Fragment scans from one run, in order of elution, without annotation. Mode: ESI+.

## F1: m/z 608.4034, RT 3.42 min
m/z (Th)	I(rel)
267.165	100
365.147	16
268.169	12
133.090	9
89.063	6
177.119	3
337.112	2
366.150	2
367.190	2
301.144	2
291.127	2
591.373	2
269.171	2
363.156	1
221.140	1
175.102	1

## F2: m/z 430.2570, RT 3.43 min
m/z (Th)	I(rel)
216.130	100
159.071	38
123.121	20
115.043	15
217.132	13
99.047	10
430.257	9
242.147	8
245.078	5
84.083	5
81.074	4
102.094	4
176.097	4
299.133	3
149.065	3
319.116	3
160.074	3
301.113	2
263.084	2
227.065	2
283.119	2
233.085	2

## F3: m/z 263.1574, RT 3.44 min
m/z (Th)	I(rel)
125.101	100
97.105	74
83.089	49
107.089	44
189.118	39
227.134	29
123.085	22
151.117	21
171.107	21
153.095	17
135.086	17
133.104	12
79.057	11
109.105	11
99.048	10
81.073	10
126.102	10
111.083	10
245.145	10
191.150	9
101.064	8
209.163	8

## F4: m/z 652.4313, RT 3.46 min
m/z (Th)	I(rel)
337.115	100
133.090	48
89.063	28
177.118	20
338.118	19
635.405	9
652.433	5
221.146	5
134.094	4
636.409	4
175.103	3
339.122	3
87.047	3
131.074	3
265.174	2
178.121	2
307.163	2
309.199	2
90.066	1
337.173	1
107.074	1
591.375	1

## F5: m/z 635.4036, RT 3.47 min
m/z (Th)	I(rel)
133.090	100
89.063	55
177.118	44
321.143	42
323.156	39
337.115	39
291.129	35
365.150	26
307.162	22
351.197	18
87.047	14
123.047	11
295.163	11
292.130	11
325.206	10
319.158	10
221.143	10
319.117	9
293.142	9
633.266	8
353.204	8
324.161	8

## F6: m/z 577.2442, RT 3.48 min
m/z (Th)	I(rel)
577.242	100
337.115	99
267.167	81
365.147	62
261.119	26
265.150	17
338.118	14
307.163	12
366.150	12
263.134	10
291.130	10
149.066	5
167.074	4
181.054	4
308.160	4
287.064	4
262.121	3
367.156	3
233.086	3
168.084	3
265.111	3
267.099	2

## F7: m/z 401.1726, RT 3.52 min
m/z (Th)	I(rel)
211.100	100
167.075	48
263.090	46
217.093	40
383.175	33
315.099	30
247.106	28
330.125	23
261.051	22
245.080	21
159.087	19
229.099	18
249.100	15
205.093	15
231.093	14
107.053	13
202.068	12
227.069	12
337.171	12
212.104	11
343.129	11
355.184	11

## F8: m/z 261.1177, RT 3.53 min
m/z (Th)	I(rel)
207.144	100
208.149	19
99.047	18
137.101	17
149.101	16
147.122	12
245.078	7
225.158	6
145.070	6
121.106	6
135.085	6
123.083	6
209.156	6
151.113	5
190.068	5
150.110	4
97.069	4
189.134	4
127.081	4
227.066	4
147.084	4
165.132	4

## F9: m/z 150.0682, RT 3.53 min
m/z (Th)	I(rel)
105.038	100
95.053	34
77.042	19
106.046	5
150.069	3

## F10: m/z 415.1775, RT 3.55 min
m/z (Th)	I(rel)
263.089	100
245.078	89
227.067	26
246.080	9
264.093	9
415.177	7
281.100	6
209.055	5
189.050	5
228.070	4
171.038	3
265.091	2
153.028	2
207.062	1
247.074	1

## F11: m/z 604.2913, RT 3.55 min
m/z (Th)	I(rel)
415.178	100
263.089	71
245.078	29
416.181	21
264.093	7
227.067	6
433.188	6
281.100	5
417.182	4
246.082	2
181.055	2
265.094	2
419.171	2
434.194	1
267.082	1

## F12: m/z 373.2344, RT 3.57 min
m/z (Th)	I(rel)
135.122	100
193.165	84
211.177	82
109.105	59
175.154	53
151.154	38
137.102	33
133.106	21
151.118	18
119.090	16
149.137	14
123.085	14
194.169	13
153.133	11
212.181	11
95.089	11
136.126	10
110.108	10
107.090	9
149.066	9
165.170	8
121.104	8

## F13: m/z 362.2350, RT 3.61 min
m/z (Th)	I(rel)
163.081	100
105.037	76
164.082	13
89.063	11
133.089	8
106.042	7
102.071	6
107.052	5
73.033	5
95.053	4
215.029	4
245.079	4
161.066	3
80.058	3
111.082	3
137.063	2
189.122	2
167.074	2
267.072	2
105.077	2

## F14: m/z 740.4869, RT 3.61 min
m/z (Th)	I(rel)
133.091	100
89.063	62
177.118	45
723.464	22
740.493	18
429.168	11
221.146	11
175.104	9
131.075	8
431.177	7
265.174	6
87.048	6
724.463	6
134.096	5
409.234	5
107.053	5
281.162	5
501.227	5
309.202	5
498.221	4
415.268	4
397.258	4

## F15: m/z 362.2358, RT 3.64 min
m/z (Th)	I(rel)
163.081	100
105.038	93
164.086	9
106.040	8
181.058	5
215.028	4
95.052	4
345.188	3
153.061	3
245.074	3
123.086	3
283.098	3
139.081	3
149.065	3
147.052	3
137.064	3
121.067	3
182.057	2
97.071	2
171.073	2
207.061	2
263.134	2

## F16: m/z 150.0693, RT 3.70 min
m/z (Th)	I(rel)
105.039	100
95.053	29
77.042	23
106.043	8
96.056	2
150.070	2
78.046	1

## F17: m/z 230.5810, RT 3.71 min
m/z (Th)	I(rel)
105.038	100
215.031	57
149.066	57
197.020	39
179.009	21
95.053	11
150.070	11
106.042	10
160.997	9
77.043	6
216.035	5
163.035	4
198.024	3
181.044	2
180.012	2
145.024	2
100.995	2
117.006	1
137.017	1
119.007	1
151.072	1
219.024	1

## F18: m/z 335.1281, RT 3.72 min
m/z (Th)	I(rel)
230.079	100
105.038	89
215.031	59
285.076	54
197.020	41
267.065	37
179.009	23
163.034	22
149.066	21
181.046	16
207.062	15
225.074	11
160.998	10
145.023	8
106.042	7
249.054	6
286.079	6
216.035	5
268.068	4
231.082	4
233.042	4
95.054	3

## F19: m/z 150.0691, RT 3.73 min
m/z (Th)	I(rel)
105.039	100
95.053	32
77.042	24
106.043	8
96.057	2
150.069	2
78.046	2

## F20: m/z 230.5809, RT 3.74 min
m/z (Th)	I(rel)
105.038	100
215.031	57
149.066	54
197.020	35
179.009	21
95.053	11
106.041	10
160.998	9
150.069	7
77.042	7
216.035	5
163.034	4
198.024	3
181.045	3
100.996	2
119.007	2
145.023	2
180.013	2
219.024	1
117.006	1

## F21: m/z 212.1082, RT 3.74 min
m/z (Th)	I(rel)
105.038	100
149.066	48
95.053	11
106.042	9
77.042	7
150.070	6

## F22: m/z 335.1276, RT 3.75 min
m/z (Th)	I(rel)
105.038	100
230.079	94
215.031	74
285.076	54
197.020	45
267.065	36
149.066	34
179.009	23
163.035	20
181.045	18
207.063	15
225.074	11
160.998	10
150.069	10
249.055	9
106.042	7
145.024	6
286.077	6
216.035	6
233.043	5
231.083	5
95.053	4

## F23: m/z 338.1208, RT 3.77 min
m/z (Th)	I(rel)
215.031	100
105.038	77
197.020	49
285.075	40
230.080	26
321.228	26
106.041	22
179.008	20
163.034	20
149.065	17
267.063	16
216.034	14
338.123	14
181.043	13
198.024	12
268.067	10
231.084	10
207.062	9
180.015	9
286.076	8
77.043	7
145.027	7

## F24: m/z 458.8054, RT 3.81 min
m/z (Th)	I(rel)
251.171	100
133.091	75
89.064	74
233.087	73
177.119	36
249.156	18
124.086	15
102.072	15
247.064	14
105.038	14
73.032	12
285.073	10
301.105	9
457.255	9
317.079	9
215.033	9
149.062	8
134.094	8
87.048	8
232.080	8
252.172	7
146.099	7

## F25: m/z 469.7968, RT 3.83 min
m/z (Th)	I(rel)
133.091	100
89.063	82
261.119	75
177.119	44
233.086	26
144.081	23
149.065	21
262.125	21
467.276	21
155.104	19
263.135	17
221.145	16
277.106	14
102.072	12
105.038	12
124.085	11
181.057	10
240.120	10
251.088	10
468.277	10
134.092	9
207.061	9

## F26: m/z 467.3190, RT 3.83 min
m/z (Th)	I(rel)
133.092	100
89.063	89
261.118	50
177.119	44
233.087	35
124.085	29
105.039	27
251.086	22
465.265	22
102.071	20
283.036	20
267.064	19
144.084	19
87.049	15
285.078	15
149.066	14
215.032	14
447.256	13
80.058	13
277.104	13
166.097	12
465.231	11

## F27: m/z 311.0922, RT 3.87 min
m/z (Th)	I(rel)
156.083	100
156.017	42
108.049	38
92.053	22
311.092	19
245.112	12
154.067	11
155.075	8
218.031	8
173.065	8
157.086	7
230.088	5
141.059	4
127.055	4
110.064	3
125.063	3
157.020	3
158.014	2
109.051	2
93.058	2
120.060	2
246.115	2

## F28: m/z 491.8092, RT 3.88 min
m/z (Th)	I(rel)
133.091	100
89.064	80
177.120	69
285.076	49
233.087	40
215.030	37
301.108	32
267.066	32
102.073	31
149.064	29
281.146	29
283.160	24
267.164	24
283.035	22
303.123	21
279.162	21
221.147	20
303.043	18
197.020	17
353.139	15
277.106	15
489.284	14

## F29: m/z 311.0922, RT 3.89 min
m/z (Th)	I(rel)
156.083	100
156.017	42
108.049	39
92.053	24
311.092	16
154.067	13
245.113	11
173.064	8
218.031	8
155.074	8
157.085	7
127.055	4
141.059	4
230.088	4
110.065	3
149.065	3
125.064	3
157.020	3
109.051	2
105.037	2
93.059	2
120.060	2

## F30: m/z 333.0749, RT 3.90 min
m/z (Th)	I(rel)
149.065	100
105.038	30
150.069	12
106.041	4
215.030	4
197.020	2
331.220	1
285.073	1
125.063	1

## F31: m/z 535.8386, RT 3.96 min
m/z (Th)	I(rel)
133.092	100
177.119	54
89.064	52
144.084	27
221.146	15
124.087	14
166.095	12
102.072	10
134.094	10
233.087	7
87.046	7
80.059	6
155.107	6
73.033	6
533.300	6
131.076	6
178.126	6
285.075	5
181.052	5
337.115	5
323.161	5
323.190	5

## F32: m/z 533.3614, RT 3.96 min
m/z (Th)	I(rel)
133.091	100
89.063	65
177.119	54
144.083	21
233.087	18
102.073	16
124.085	14
305.151	10
321.176	9
155.106	8
181.056	8
87.049	8
134.095	8
267.065	7
277.110	7
149.065	7
166.095	7
221.147	7
111.078	7
322.185	7
178.124	6
215.033	6

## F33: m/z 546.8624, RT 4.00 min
m/z (Th)	I(rel)
337.118	100
338.122	16
233.087	15
89.064	11
133.091	10
177.119	4
335.197	2
339.125	2
221.148	2
234.092	2
102.070	1
87.048	1
277.108	1
124.085	1
73.032	1

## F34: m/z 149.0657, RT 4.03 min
m/z (Th)	I(rel)
105.040	100
95.053	48
77.042	30
149.066	17
106.041	9
96.057	4
103.057	2
99.007	2
91.059	2

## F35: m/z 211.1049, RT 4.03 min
m/z (Th)	I(rel)
105.038	100
149.066	45
95.053	10
106.042	6
77.043	6
150.069	3
111.084	1
79.058	1

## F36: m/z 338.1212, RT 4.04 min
m/z (Th)	I(rel)
338.122	100
215.033	63
247.095	43
197.018	41
105.039	39
336.200	39
285.075	36
265.107	33
179.008	26
229.085	21
295.065	19
261.115	17
81.073	17
267.069	16
121.071	15
179.122	15
216.030	15
147.125	15
248.100	14
149.066	14
171.123	14
181.061	14

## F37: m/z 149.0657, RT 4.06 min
m/z (Th)	I(rel)
105.040	100
95.053	39
77.042	23
149.066	12
106.042	6
103.060	2

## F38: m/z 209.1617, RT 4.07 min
m/z (Th)	I(rel)
105.038	100
149.066	46
95.053	11
77.042	6
106.042	3
95.089	2
107.089	1
150.069	1
135.122	1
105.074	1
117.074	1
137.096	1
99.048	1
151.118	1
109.106	1
131.089	1
91.059	1

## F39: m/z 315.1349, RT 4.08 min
m/z (Th)	I(rel)
149.066	100
105.038	41
150.070	13
106.042	3
107.053	2
95.053	1
151.072	1
215.032	1

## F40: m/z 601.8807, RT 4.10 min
m/z (Th)	I(rel)
133.092	100
89.063	58
407.073	42
365.149	37
177.119	29
124.085	27
102.072	21
261.120	17
289.153	16
73.031	16
287.138	16
337.120	16
408.073	15
87.047	14
146.100	14
155.103	14
291.171	11
409.072	11
149.066	10
131.079	10
366.154	9
80.056	9

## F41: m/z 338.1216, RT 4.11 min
m/z (Th)	I(rel)
338.122	100
215.031	87
336.202	70
105.038	53
149.066	47
197.020	39
285.076	31
160.996	30
107.091	25
107.053	24
179.008	24
159.088	23
267.064	22

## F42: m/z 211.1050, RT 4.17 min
m/z (Th)	I(rel)
105.038	100
149.066	58
95.053	14
106.041	7
150.069	5
77.042	4
105.074	3
133.109	1
151.070	1
107.092	1

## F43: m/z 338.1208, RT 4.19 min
m/z (Th)	I(rel)
338.120	100
215.029	75
105.039	38
285.075	35
336.199	31
149.060	30
197.018	29
336.235	26
85.070	23
179.007	23
109.070	21
207.067	21
163.087	20
267.067	19

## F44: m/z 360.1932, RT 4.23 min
m/z (Th)	I(rel)
163.082	100
105.038	79
247.097	11
164.087	10
106.041	7
265.106	5
155.112	3
133.105	3
137.102	3
135.085	3
203.106	3
123.083	3
229.087	2
95.090	2
215.033	2
95.053	2
221.114	2
165.098	2
210.111	2
283.033	2
275.096	2
149.068	2

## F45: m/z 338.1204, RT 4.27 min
m/z (Th)	I(rel)
336.199	100
335.196	47
338.120	47
215.032	40
105.038	32
197.024	24
163.081	23
285.077	22
289.110	20
149.065	16
175.096	12
145.111	11
133.103	11
121.070	11

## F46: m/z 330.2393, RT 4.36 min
m/z (Th)	I(rel)
149.065	100
105.037	30
209.125	25
125.065	11
150.068	7
191.115	6
163.118	5
127.117	4
210.126	3
181.130	3
295.200	3
121.106	3
155.113	2
277.189	2
135.123	2
97.069	2
165.131	2
183.144	1
95.089	1
149.100	1
123.084	1
197.125	1

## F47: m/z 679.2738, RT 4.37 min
m/z (Th)	I(rel)
365.149	100
337.117	55
366.153	24
338.120	14
335.194	7
367.158	5
365.204	4
351.229	4
391.099	3
363.186	3
363.227	3
367.220	2
339.127	2
365.068	2
149.065	1
351.191	1
677.404	1

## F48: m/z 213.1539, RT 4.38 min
m/z (Th)	I(rel)
105.038	100
149.065	50
95.052	13
106.042	11
77.042	10
150.070	4
105.074	3
135.122	2
107.087	2
99.049	2
91.056	2
79.058	1
107.044	1
78.047	1

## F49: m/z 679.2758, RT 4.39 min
m/z (Th)	I(rel)
365.148	100
337.117	56
366.152	23
338.119	8
335.195	4
367.153	4
351.228	4
365.202	2
363.187	2
465.193	2
366.112	2
466.203	2
339.118	2
291.124	2
367.219	2
677.403	1
335.228	1
369.204	1
336.202	1
337.045	1
243.108	1

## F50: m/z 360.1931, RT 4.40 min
m/z (Th)	I(rel)
163.081	100
105.037	66
164.085	13
106.041	5
149.064	4
137.064	4
147.123	3
291.122	3
163.052	3
197.024	3
243.109	2
285.071	2
121.105	2
247.097	2

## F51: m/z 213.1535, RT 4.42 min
m/z (Th)	I(rel)
105.038	100
149.065	41
95.054	12
106.041	10
77.042	9
150.070	6
107.090	3
91.056	3
133.105	3
79.058	2
107.043	2
135.121	2
105.076	2
81.077	2
93.073	1
96.055	1
99.049	1
71.053	1

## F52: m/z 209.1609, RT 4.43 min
m/z (Th)	I(rel)
105.038	100
149.065	40
95.053	10
133.105	4
106.044	3
77.041	3
91.058	2
105.072	2
119.090	2
81.074	2
150.069	2
93.072	2
109.066	2
99.047	1
107.090	1
147.120	1
152.138	1

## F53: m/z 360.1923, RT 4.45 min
m/z (Th)	I(rel)
163.081	100
105.037	76
215.029	12
164.084	8
258.111	8
197.019	7
179.009	6
313.107	5
95.054	4
244.094	3
209.078	3
295.091	2
123.083	2
163.120	2
259.111	2
145.106	2

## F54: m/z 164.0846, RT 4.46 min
m/z (Th)	I(rel)
105.039	100
95.053	35
77.043	17
106.042	7
96.057	2
79.058	1

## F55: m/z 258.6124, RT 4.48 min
m/z (Th)	I(rel)
105.038	100
163.081	28
215.029	22
106.041	12
95.052	11
197.021	7
131.006	5
160.998	5

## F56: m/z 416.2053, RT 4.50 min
m/z (Th)	I(rel)
149.065	100
105.037	15
150.068	11
233.109	5
145.054	5
193.092	4
99.047	3
89.063	3
414.346	3
337.138	2
189.083	2
107.091	1
151.072	1
100.052	1
135.082	1
215.031	1

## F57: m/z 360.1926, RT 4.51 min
m/z (Th)	I(rel)
163.081	100
105.038	79
164.085	10
215.030	7
95.054	4
119.089	3
107.091	3
249.194	3
153.135	2
149.019	2

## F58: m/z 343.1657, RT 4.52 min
m/z (Th)	I(rel)
105.037	100
163.081	94
164.085	12
215.030	9
106.041	8
197.018	5
93.074	4
133.109	3
149.101	3
149.065	3
95.052	3
163.118	2
127.119	2
123.085	2
145.109	2
313.104	2
97.104	2
283.032	2
193.109	2
261.109	2
161.103	2
165.133	2

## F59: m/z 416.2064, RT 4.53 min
m/z (Th)	I(rel)
296.109	100
149.064	64
105.037	61
313.106	33
215.031	32
295.095	24
258.110	21
197.019	21
399.125	19
285.073	15
179.009	14
150.071	9
163.080	9
267.064	9
297.109	8
133.107	7
191.064	6
160.993	6
209.076	5
253.025	5
371.097	5
150.992	4

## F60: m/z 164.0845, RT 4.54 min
m/z (Th)	I(rel)
105.039	100
95.053	32
77.042	21
106.042	8
96.056	2
78.045	1

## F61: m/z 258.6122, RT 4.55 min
m/z (Th)	I(rel)
105.037	100
215.030	63
197.019	37
163.081	32
179.008	26
160.997	10
106.042	10
216.033	6
164.084	5
95.052	5
233.041	4
211.035	4
198.023	3
229.047	3
133.022	3
77.042	3
191.065	3
193.024	2
209.076	2
180.012	2
151.033	2
131.006	2

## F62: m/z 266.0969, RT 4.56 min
m/z (Th)	I(rel)
105.038	100
150.989	65
169.000	39
209.033	36
253.025	32
148.995	22
212.991	18
163.082	17
191.023	13
130.985	12
95.052	10
106.040	9
235.010	8
77.040	8
164.995	7
194.979	6
146.981	6
167.005	6
151.993	5
207.039	5
200.991	5
139.115	5

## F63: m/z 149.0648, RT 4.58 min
m/z (Th)	I(rel)
105.038	100
95.053	34
149.065	18
77.042	16
106.042	9
78.046	2

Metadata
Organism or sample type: Homo sapiens
Instrument: maXis
Preparation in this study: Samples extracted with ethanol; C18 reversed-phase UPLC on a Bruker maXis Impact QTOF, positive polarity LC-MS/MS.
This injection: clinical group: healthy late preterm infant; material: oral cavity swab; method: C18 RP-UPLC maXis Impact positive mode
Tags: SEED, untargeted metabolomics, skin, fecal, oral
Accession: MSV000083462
